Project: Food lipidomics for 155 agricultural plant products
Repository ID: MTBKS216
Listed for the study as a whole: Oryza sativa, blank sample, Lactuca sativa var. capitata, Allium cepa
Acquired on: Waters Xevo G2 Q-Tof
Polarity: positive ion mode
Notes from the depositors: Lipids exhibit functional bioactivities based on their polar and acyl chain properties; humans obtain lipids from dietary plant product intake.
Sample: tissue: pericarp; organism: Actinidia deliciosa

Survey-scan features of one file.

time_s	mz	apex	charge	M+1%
692	391.283	1.7e3	-	-
702	391.282	1.4e3	-	-
705	1221.059	1.1e3	-	-
707	1222.057	1.3e3	-	-
717	169.134	1.1e3	-	-
721	170.130	1.1e3	-	-
727	1220.056	1.4e3	-	-
729	1220.040	1.9e3	-	-
731	1219.033	2.0e3	-	-
735	391.283	1.4e3	-	-
740	1220.038	1.1e3	-	-
742	391.285	1.4e3	-	-
742	149.024	1.2e3	-	-
744	147.932	1.1e3	-	-
750	391.282	1.3e3	-	-
811	144.983	1.5e3	-	-
815	144.980	1.3e3	-	-
818	144.983	1.4e3	-	-
